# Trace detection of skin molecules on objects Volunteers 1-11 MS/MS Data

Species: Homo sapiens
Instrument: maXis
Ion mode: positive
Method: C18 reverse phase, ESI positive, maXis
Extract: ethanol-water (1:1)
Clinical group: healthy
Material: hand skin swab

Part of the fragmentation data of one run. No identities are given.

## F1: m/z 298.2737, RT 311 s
strong (>30%): 121.0995 127.1528 130.8711 178.0956 209.0807 240.2256 251.2651 274.1310 280.2634 280.3235

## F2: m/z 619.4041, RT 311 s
strong (>30%): 619.3997
medium (5-30%): 184.1258 309.2132 309.2727 398.2144 423.2671 427.1961 490.8140 609.3335 616.2855

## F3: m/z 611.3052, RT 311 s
strong (>30%): 183.1744 423.1969 611.3012
medium (5-30%): 172.1085 175.0985 249.0820 321.2292 345.2310 346.2221 381.3116

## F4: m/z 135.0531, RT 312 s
strong (>30%): 135.0530
medium (5-30%): 102.9901 117.9575 124.0435

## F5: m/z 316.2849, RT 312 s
strong (>30%): 116.1071 254.2490 316.2831
medium (5-30%): 98.0946 134.1130 243.0544 246.2368 284.1425 299.9596 314.1295

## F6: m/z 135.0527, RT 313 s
strong (>30%): 135.0509
medium (5-30%): 84.0664

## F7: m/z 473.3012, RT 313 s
strong (>30%): 206.0450 268.2636 473.3008
medium (5-30%): 155.1103 234.1761 269.2659 335.3038 357.2968 407.3333 456.3500

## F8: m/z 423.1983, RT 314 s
strong (>30%): 151.1039 195.0986 236.1585 254.1391 378.3271 380.2328 401.1305 403.1511 421.2509 423.1949

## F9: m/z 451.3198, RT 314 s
strong (>30%): 268.2648 451.3193
medium (5-30%): 269.2664
weak (<5%): 211.2045 270.2688

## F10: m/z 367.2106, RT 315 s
strong (>30%): 268.2645 367.2072
medium (5-30%): 123.9150 201.1227 232.0836 255.1610 263.1505 287.1476 345.7411 365.1630

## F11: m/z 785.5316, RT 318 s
strong (>30%): 268.2643 269.2661 371.3295
medium (5-30%): 372.3313 437.1937 438.1969
weak (<5%): 212.2098 255.2510 270.2691 374.3263

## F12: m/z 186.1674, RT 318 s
strong (>30%): 85.1036 114.9571 128.1033 143.9586 144.1066 155.0781 155.1698 182.1503 186.1666
medium (5-30%): 114.0866

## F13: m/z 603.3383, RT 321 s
strong (>30%): 153.0865 171.1010 227.1252 245.1396 397.2178 415.2315 416.2330 421.2564 585.3349
medium (5-30%): 601.3701

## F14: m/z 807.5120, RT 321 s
strong (>30%): 393.3102 394.3106
medium (5-30%): 123.0377 126.0508 269.2619 335.3015 395.3171 437.1908 438.1820 736.1568

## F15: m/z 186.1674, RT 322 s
strong (>30%): 84.9587 118.9403 122.0865 142.1246 145.1207 186.1672
medium (5-30%): 127.1439 163.1126

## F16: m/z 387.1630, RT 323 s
strong (>30%): 136.9189 185.0914 203.0981 257.1467 323.1143 341.1287 359.1419 360.1345 364.1532 377.1530

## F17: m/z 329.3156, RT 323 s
strong (>30%): 148.9890 268.2610 329.3169
medium (5-30%): 184.1745 201.1877 269.2680 289.1497 302.9744 311.1303 327.3250

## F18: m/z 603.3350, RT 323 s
strong (>30%): 125.0942 171.1013 227.1255 339.1552 397.2289 398.2115 415.2385 417.2356 567.3126 586.3275

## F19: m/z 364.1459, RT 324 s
strong (>30%): 119.0835 323.1188 341.1288 359.1417
medium (5-30%): 136.9249 216.1538 225.0509 307.1812 323.1601 341.1585

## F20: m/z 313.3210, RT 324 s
strong (>30%): 268.2625 313.3221
medium (5-30%): 142.9378 269.2661 311.1268
weak (<5%): 113.0924 141.1210 193.1975 211.2056 296.2338

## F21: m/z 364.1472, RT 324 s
strong (>30%): 130.0896 136.9173 154.9347 173.1119 197.1905 225.1522 305.1078 321.1544 342.1523 362.3297

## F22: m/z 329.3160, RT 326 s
strong (>30%): 268.2608 329.3141
medium (5-30%): 95.0844 97.1003 111.0375 142.9438 153.0857 228.0714 269.1877 302.2235

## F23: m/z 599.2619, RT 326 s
strong (>30%): 177.1679 311.1274 312.1296 424.6881 596.3199 597.3671 599.2649
medium (5-30%): 317.1854 337.3352 351.1466

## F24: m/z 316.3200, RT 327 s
strong (>30%): 316.3211
medium (5-30%): 85.0999 106.0605 106.0875 246.0309 277.1756 281.2433 298.3085 301.2251 314.3173

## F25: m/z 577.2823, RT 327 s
strong (>30%): 299.1622 311.1253
medium (5-30%): 225.1165 269.2530 313.1392 367.2411 414.8880 463.2631 574.4883 575.3784

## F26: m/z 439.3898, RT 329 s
strong (>30%): 320.2934 439.3902
medium (5-30%): 120.1008 321.2964 322.2993 333.1404 333.3362 351.1511 374.1643 437.1934

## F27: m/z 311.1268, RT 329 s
strong (>30%): 142.9388 268.2623 311.1245
medium (5-30%): 107.0871 117.0757 120.8873 127.1147 197.0536 204.0497 309.1312

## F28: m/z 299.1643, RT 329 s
strong (>30%): 282.2794
medium (5-30%): 103.9126 115.1469 135.1142 240.1362 252.2665 264.2626 283.2809 284.2909 299.1672

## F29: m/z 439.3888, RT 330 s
strong (>30%): 320.2955 439.3901
medium (5-30%): 321.2996 333.1456 351.1494 437.1946
weak (<5%): 315.1255 341.1379 381.4090 392.1838

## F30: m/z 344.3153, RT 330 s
strong (>30%): 95.0845 269.1161 278.2846 306.2774 308.2946 309.2940 326.3110
medium (5-30%): 85.0981 213.2455 327.2604

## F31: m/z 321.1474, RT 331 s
strong (>30%): 321.1495
medium (5-30%): 85.1018 135.0727 217.1580 222.1779 246.1933 254.0156 283.2684 305.2080 319.2513

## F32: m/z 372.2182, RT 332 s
strong (>30%): 162.0196 255.2325 268.2625 372.2176
medium (5-30%): 149.0541 159.1190 163.0188 180.0362 269.2613 351.1472

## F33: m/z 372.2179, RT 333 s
strong (>30%): 162.0194 255.2311 268.2628 372.2180
medium (5-30%): 132.0660 149.0546 269.2640 315.1356 333.1394 351.1566

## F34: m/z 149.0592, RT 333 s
strong (>30%): 105.0342 132.0011 149.0582
medium (5-30%): 104.0078

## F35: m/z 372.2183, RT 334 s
strong (>30%): 162.0195 255.2291 268.2631 372.2174
medium (5-30%): 127.1257 256.2327 269.2645 333.1357 351.6530 352.1642

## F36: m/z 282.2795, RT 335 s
strong (>30%): 113.0583 157.1477 203.1158 254.2749 261.2454 266.2161 269.0370 282.2800
medium (5-30%): 96.0798 185.2092

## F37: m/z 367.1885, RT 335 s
strong (>30%): 367.1916
medium (5-30%): 97.1001 112.1192 140.0362 161.0638 209.1033 273.2750 295.1457 350.2409 365.1443

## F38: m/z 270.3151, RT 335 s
strong (>30%): 270.3155
medium (5-30%): 158.1899
weak (<5%): 111.0834 156.1715 201.8706 215.1808 218.8431 254.1102 254.9510 262.7102

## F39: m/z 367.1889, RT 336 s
strong (>30%): 365.1815 367.1884
medium (5-30%): 109.1093 127.1365 227.1798 303.2127 326.1381 331.2511 350.2039 365.2195

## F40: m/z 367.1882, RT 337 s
strong (>30%): 367.1909
medium (5-30%): 140.0390 152.0783 181.0780 235.9749 277.2747 318.1387 327.1892 365.1352 365.1948

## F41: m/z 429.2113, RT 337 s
strong (>30%): 175.0826 243.9139 324.0941 388.1803 406.1944 406.2555 407.1420
medium (5-30%): 299.1538 312.1823 383.1597

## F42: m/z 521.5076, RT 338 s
strong (>30%): 139.0705 147.1160 170.0480 184.0760 227.1260 293.0892 336.1962 369.6573 507.5008 519.3393

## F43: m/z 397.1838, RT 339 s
strong (>30%): 315.1270 315.1624 333.1442 351.1512 369.1621 374.1673
medium (5-30%): 352.1526 356.1543 357.1650 395.2052

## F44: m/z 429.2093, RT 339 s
strong (>30%): 161.1019 333.1545 348.2010 388.1809 390.1881 404.2258 406.1903 407.1945 418.2001 427.3234

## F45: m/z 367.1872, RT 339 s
strong (>30%): 327.1935 367.1865
medium (5-30%): 116.0643 140.0365 258.2935 305.2494 317.1818 320.1961 350.2287 365.3111

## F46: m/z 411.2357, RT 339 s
strong (>30%): 109.1115 119.0840 133.0994 231.0969 261.0690 376.3141 411.2401
medium (5-30%): 215.1985 249.1352 297.2032

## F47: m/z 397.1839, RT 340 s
strong (>30%): 315.1289 333.1399 334.1466 351.1495 355.1569 369.1668
medium (5-30%): 353.1871 354.2317 393.2331 395.2016

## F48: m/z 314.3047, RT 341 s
strong (>30%): 83.1027 93.0705 268.2642 296.2948
medium (5-30%): 118.0894 167.1019 175.1433 227.0663 298.2973 312.2670

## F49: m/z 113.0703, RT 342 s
strong (>30%): 86.0659

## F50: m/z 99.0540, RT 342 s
strong (>30%): 89.5038 90.5209 99.0565

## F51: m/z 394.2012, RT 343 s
strong (>30%): 315.1255 333.1412 351.1508 352.1538 369.1775
medium (5-30%): 95.0883 352.9343 380.6673 392.2440 394.1982

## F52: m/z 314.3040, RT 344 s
strong (>30%): 296.2945 297.2959
medium (5-30%): 97.0630 135.1148 136.1193 230.1725 294.2753 295.2314 295.7374 312.3369

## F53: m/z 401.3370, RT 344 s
strong (>30%): 282.2780 401.3375
medium (5-30%): 177.1148 283.2809 286.0800 315.1235 317.1285 333.1391 351.1520 357.1573

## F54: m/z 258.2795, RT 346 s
strong (>30%): 258.2799
medium (5-30%): 86.8814 90.9793 110.1047 135.0494 197.0200 213.2335 240.2614 241.2716 256.2963

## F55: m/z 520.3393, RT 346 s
strong (>30%): 184.0733 238.9632 344.1711 370.1585 502.3233 520.3410
medium (5-30%): 136.0753 322.3062 338.2607 421.1866

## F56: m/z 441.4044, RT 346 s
strong (>30%): 322.3090 441.4040
medium (5-30%): 154.9318 165.1356 265.2503 321.1042 323.3146 328.1492 351.1459 369.1552

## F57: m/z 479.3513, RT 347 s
strong (>30%): 296.2950 479.3522
medium (5-30%): 297.2986
weak (<5%): 184.0654 211.2661 241.1264 330.1988 336.6632 393.1660 476.3599

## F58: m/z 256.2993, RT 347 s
strong (>30%): 256.2969
medium (5-30%): 85.0980 90.9736 140.9509 175.1510 183.1716 197.0200 219.2083 223.1422 237.2328

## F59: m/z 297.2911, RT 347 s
strong (>30%): 95.0863 133.1011 240.0960 268.1569 268.2518 279.2387 286.1473 295.1802 297.2896
medium (5-30%): 177.0619

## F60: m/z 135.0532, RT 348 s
strong (>30%): 121.0885 135.0532
medium (5-30%): 105.9089
